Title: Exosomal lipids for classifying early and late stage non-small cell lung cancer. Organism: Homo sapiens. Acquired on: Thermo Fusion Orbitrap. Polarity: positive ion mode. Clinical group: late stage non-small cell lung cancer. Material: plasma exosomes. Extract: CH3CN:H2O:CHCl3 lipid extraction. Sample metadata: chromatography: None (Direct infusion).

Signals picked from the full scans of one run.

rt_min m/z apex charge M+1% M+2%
8.54 925.805 1.3e5 - - -
8.54 827.710 1.3e5 - - -
8.54 805.555 1.3e5 - - -
8.54 227.128 1.3e5 - - -
8.63 761.588 1.2e6 - - -
8.63 907.772 4.5e5 - - -
8.63 883.770 2.3e5 - - -
8.63 257.247 1.4e5 - - -
8.63 1574.603 1.3e5 - - -
8.81 910.792 1.3e5 - - -
8.90 701.559 1.4e5 - - -
8.90 429.240 1.2e5 - - -
8.99 424.282 1.5e5 - - -
8.99 311.222 1.3e5 - - -
8.99 694.465 1.3e5 - - -
9.08 267.159 1.7e5 - - -
9.08 313.201 1.4e5 - - -
9.17 907.772 4.2e5 - - -
9.17 832.582 2.1e5 - - -
9.17 1575.084 2.0e5 - - -
9.17 686.656 1.4e5 - - -
9.17 1203.334 1.1e5 - - -
9.26 227.128 1.5e5 - - -
9.26 902.829 1.3e5 - - -
9.35 249.185 3.7e5 - - -
9.35 253.143 1.5e5 - - -
9.35 246.206 1.3e5 - - -
9.44 986.926 1.5e5 - - -
9.44 769.593 1.1e5 - - -
9.53 880.833 1.3e5 - - -
9.53 272.286 1.2e5 - - -
9.62 464.143 1.5e5 - - -
9.71 761.588 1.2e6 - - -
9.71 766.580 2.5e5 - - -
9.71 312.326 1.7e5 - - -
9.71 286.201 1.5e5 - - -
9.71 512.504 1.3e5 - - -
9.71 453.188 1.3e5 - - -
9.80 540.535 1.5e5 - - -
9.80 558.348 1.4e5 - - -
9.80 863.789 1.4e5 - - -
9.80 505.322 1.3e5 - - -
9.80 529.414 1.2e5 - - -
9.98 312.290 1.3e5 - - -
